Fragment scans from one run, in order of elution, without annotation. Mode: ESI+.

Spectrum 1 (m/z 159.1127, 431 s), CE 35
Strong (over 30%): 141.0882
Medium (5 to 30%): 99.0979	112.9997	115.0187	116.0827	117.0574	131.0896	150.1030
Weak (up to 5%): 97.0722	127.1701

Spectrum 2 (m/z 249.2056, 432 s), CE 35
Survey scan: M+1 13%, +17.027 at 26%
Strong (over 30%): 115.0622	172.9869
Medium (5 to 30%): 101.0715	117.0816	174.9672	231.0593
Weak (up to 5%): 191.1694

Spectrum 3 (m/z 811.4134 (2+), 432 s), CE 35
Strong (over 30%): 680.2137	736.8073	737.4641
Medium (5 to 30%): 666.2875	681.0079	722.8024	788.5207	793.6638	1165.5022	1222.5741

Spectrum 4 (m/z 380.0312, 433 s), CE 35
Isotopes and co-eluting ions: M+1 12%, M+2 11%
Strong (over 30%): 311.9012

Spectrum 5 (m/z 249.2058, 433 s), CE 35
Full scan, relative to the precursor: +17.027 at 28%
Strong (over 30%): 114.9905	173.1490
Medium (5 to 30%): 101.0694	117.0923	175.0335	231.0795
Weak (up to 5%): 133.0387

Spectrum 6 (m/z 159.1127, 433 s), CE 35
Strong (over 30%): 131.1145	141.0133	150.1274
Medium (5 to 30%): 99.0930	102.0863	114.0610	115.1055	117.0592	118.0134	127.1372

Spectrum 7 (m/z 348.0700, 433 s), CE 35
Strong (over 30%): 136.0076
Medium (5 to 30%): 119.1360

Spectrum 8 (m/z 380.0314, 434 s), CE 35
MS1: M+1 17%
Strong (over 30%): 311.9809

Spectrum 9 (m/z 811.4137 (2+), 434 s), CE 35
Strong (over 30%): 680.3624	736.7737	737.4899
Medium (5 to 30%): 666.5338	723.0500	788.2957	789.0263	1164.5815	1165.5178	1222.4545

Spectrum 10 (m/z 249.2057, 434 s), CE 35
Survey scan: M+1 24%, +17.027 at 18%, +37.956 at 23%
Strong (over 30%): 115.0625	173.0668
Medium (5 to 30%): 101.1029	117.1337	175.0453	231.0002
Weak (up to 5%): 133.0005

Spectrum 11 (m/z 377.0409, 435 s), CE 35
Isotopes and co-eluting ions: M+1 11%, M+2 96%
Strong (over 30%): 308.1443	309.0227

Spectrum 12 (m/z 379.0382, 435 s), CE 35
Strong (over 30%): 310.9947
Medium (5 to 30%): 309.9931

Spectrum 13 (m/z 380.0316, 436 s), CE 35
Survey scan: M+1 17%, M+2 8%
Strong (over 30%): 311.9842

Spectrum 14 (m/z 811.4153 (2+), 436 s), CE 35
Strong (over 30%): 680.2172	736.9778
Medium (5 to 30%): 666.2066	680.9557	723.0062	788.4532	793.6501	1164.4771	1165.5172	1222.6123

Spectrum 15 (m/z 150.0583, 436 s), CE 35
Strong (over 30%): 104.0947	133.0472

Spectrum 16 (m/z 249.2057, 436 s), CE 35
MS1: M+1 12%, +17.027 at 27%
Strong (over 30%): 115.0164	173.0117
Medium (5 to 30%): 101.0000	117.0649	175.1089	231.1794

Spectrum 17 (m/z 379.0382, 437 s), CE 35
Strong (over 30%): 310.0267	311.0576

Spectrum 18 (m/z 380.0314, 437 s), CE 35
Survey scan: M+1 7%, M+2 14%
Strong (over 30%): 311.9609

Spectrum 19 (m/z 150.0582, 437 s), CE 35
Strong (over 30%): 104.0466	133.0393

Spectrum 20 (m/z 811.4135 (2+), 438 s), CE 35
Strong (over 30%): 680.2548	736.7652
Medium (5 to 30%): 666.2332	680.9412	722.8715	737.4829	788.2642	788.8789	1164.5737	1165.5105

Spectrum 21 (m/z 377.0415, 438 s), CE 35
Strong (over 30%): 308.0367	309.0587

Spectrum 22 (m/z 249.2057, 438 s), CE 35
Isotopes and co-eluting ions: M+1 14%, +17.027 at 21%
Strong (over 30%): 115.0865	173.1125
Medium (5 to 30%): 101.0941	117.1405	175.1220	231.0245
Weak (up to 5%): 133.1022

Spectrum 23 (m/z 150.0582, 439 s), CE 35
Strong (over 30%): 104.0783	133.0226

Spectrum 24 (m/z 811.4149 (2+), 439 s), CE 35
Strong (over 30%): 680.3696	736.7601
Medium (5 to 30%): 666.4902	722.9370	728.0598	737.5764	788.3439	788.9739	793.9990	1165.5229

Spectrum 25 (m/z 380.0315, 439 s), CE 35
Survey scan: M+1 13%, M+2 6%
Strong (over 30%): 311.9599

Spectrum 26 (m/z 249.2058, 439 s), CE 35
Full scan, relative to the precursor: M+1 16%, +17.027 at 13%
Strong (over 30%): 114.9836	173.1154
Medium (5 to 30%): 117.0887	175.1317	231.0185
Weak (up to 5%): 101.1290	133.0498

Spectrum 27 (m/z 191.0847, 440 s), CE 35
Strong (over 30%): 150.0223	173.0084
Medium (5 to 30%): 145.0418	146.1808	163.0715	174.0528	181.9426
Weak (up to 5%): 155.1508	159.0223	162.1555

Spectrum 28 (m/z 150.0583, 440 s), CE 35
Strong (over 30%): 104.0697	133.0253

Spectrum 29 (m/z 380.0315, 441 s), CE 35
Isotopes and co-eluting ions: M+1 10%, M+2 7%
Strong (over 30%): 311.9763

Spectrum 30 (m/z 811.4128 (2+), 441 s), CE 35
Strong (over 30%): 680.2233	736.7831
Medium (5 to 30%): 666.4633	680.9295	722.7971	737.5147	788.3394	1164.5707	1165.5403	1222.5459

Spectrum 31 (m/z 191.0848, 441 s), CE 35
Strong (over 30%): 150.0712	163.1228	173.1955
Medium (5 to 30%): 145.1530	146.1031	147.1285	148.9408	155.1317	174.1581	181.9315

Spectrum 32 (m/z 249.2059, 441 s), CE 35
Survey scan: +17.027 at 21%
Strong (over 30%): 115.0354	172.9922
Medium (5 to 30%): 101.0980	117.0542	175.1680	231.1219

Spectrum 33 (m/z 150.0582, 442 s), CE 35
Strong (over 30%): 104.0830	133.0365

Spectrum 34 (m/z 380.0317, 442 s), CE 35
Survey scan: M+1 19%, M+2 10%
Strong (over 30%): 311.8858

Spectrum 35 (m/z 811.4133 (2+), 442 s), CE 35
Strong (over 30%): 680.1891	737.1649
Medium (5 to 30%): 666.4404	680.9191	722.7701	736.5103	788.4841	1164.6270	1165.5758	1222.5750

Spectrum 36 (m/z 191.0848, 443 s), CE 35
Strong (over 30%): 150.0684	163.1063	173.1785
Medium (5 to 30%): 107.0322	133.0807	140.0672	145.8850	146.9963	152.0265	182.1439

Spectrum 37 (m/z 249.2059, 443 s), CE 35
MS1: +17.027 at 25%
Strong (over 30%): 115.0631	173.0778
Medium (5 to 30%): 117.1222	174.9826	231.0755
Weak (up to 5%): 191.1424

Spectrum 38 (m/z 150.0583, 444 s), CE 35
Strong (over 30%): 104.1581	133.0490

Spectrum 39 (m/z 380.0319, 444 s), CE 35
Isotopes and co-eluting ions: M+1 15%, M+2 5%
Strong (over 30%): 311.9313

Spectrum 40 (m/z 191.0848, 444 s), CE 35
Strong (over 30%): 149.8656	173.0207
Medium (5 to 30%): 62.0713	143.9351	146.0833	159.1640	161.1623	162.9929	173.9566	182.0710

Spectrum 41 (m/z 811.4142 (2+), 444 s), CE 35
Strong (over 30%): 680.5703	736.8917
Medium (5 to 30%): 666.1934	722.9946	788.2951	788.9382	793.6296	1164.4763	1165.5740	1222.5566

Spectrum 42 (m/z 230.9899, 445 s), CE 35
Strong (over 30%): 159.1010	183.2320	185.1086	187.1970	199.2269	212.2701	215.1886
Medium (5 to 30%): 100.9094	157.1229	214.1992

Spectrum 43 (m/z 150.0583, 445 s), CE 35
Strong (over 30%): 104.0416	133.0172

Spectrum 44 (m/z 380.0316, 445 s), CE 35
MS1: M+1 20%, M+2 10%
Strong (over 30%): 311.9366

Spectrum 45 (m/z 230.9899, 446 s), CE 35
Strong (over 30%): 187.1786	213.1937
Medium (5 to 30%): 142.1230	170.8962	189.2296	195.1092	208.0397
Weak (up to 5%): 123.0319	215.0652

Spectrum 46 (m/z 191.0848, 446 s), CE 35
Strong (over 30%): 149.1806	150.0894	173.1644
Medium (5 to 30%): 108.9320	145.1121	148.1062	161.0994	163.1710	167.9030	174.1061

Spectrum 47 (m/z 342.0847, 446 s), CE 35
Strong (over 30%): 150.1563	274.0458	310.0397
Medium (5 to 30%): 133.1296	144.1703	314.2713	324.2184
Weak (up to 5%): 176.9098	236.0641	325.1949

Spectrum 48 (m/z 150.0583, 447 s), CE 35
Strong (over 30%): 104.0398	133.0213

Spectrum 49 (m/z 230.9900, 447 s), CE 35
Strong (over 30%): 174.2269	213.0594
Medium (5 to 30%): 145.1834	157.2045	171.0057	185.0034	189.2170	203.1921	213.9700

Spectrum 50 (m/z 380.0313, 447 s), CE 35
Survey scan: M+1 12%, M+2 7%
Strong (over 30%): 311.9717

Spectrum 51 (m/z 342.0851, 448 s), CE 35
Strong (over 30%): 150.0243	274.0776	309.9346
Medium (5 to 30%): 133.1579	144.1034	314.3209	324.2621
Weak (up to 5%): 175.1041	296.1391	325.1141

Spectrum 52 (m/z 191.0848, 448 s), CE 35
Strong (over 30%): 134.9998	150.0886	173.1721
Medium (5 to 30%): 78.8880	93.0668	101.0352	105.1324	120.9944	145.1635	182.1114

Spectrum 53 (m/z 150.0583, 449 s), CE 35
Strong (over 30%): 104.1235	133.0378

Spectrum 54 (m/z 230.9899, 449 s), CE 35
Strong (over 30%): 129.9654	170.9860	213.0775
Medium (5 to 30%): 143.1454	147.0957	173.8565	195.2120

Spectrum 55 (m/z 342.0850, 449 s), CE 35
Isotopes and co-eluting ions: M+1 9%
Strong (over 30%): 150.0914	274.0689	309.9639
Medium (5 to 30%): 133.0875	144.0910	277.9235	300.1312	324.3526	333.1548
Weak (up to 5%): 307.0042

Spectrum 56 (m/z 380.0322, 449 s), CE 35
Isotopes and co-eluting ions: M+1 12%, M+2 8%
Strong (over 30%): 311.9306

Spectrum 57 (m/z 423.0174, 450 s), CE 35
Strong (over 30%): 404.8684
Medium (5 to 30%): 327.1150	358.7856	360.8734
Weak (up to 5%): 230.9642	294.1136	313.1396	343.1097	376.9130

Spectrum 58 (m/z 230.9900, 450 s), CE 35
Strong (over 30%): 119.0859	148.1812	173.2050	187.0683
Medium (5 to 30%): 108.9674	127.0704	142.9943	199.1172

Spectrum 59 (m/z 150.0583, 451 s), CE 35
Strong (over 30%): 104.0934	133.0625

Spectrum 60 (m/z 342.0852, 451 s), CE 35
Strong (over 30%): 150.1447	274.0082	309.9724
Medium (5 to 30%): 133.0993	288.8312	306.8486	314.3264	324.4027	325.0893
Weak (up to 5%): 309.3051

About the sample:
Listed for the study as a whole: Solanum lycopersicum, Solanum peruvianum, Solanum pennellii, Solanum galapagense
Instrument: LTQ-FT (Thermo Fisher Scientific)
Sample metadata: tissue: fruit; cultivar: Micro-Tom; organism: Solanum lycopersicum
Project: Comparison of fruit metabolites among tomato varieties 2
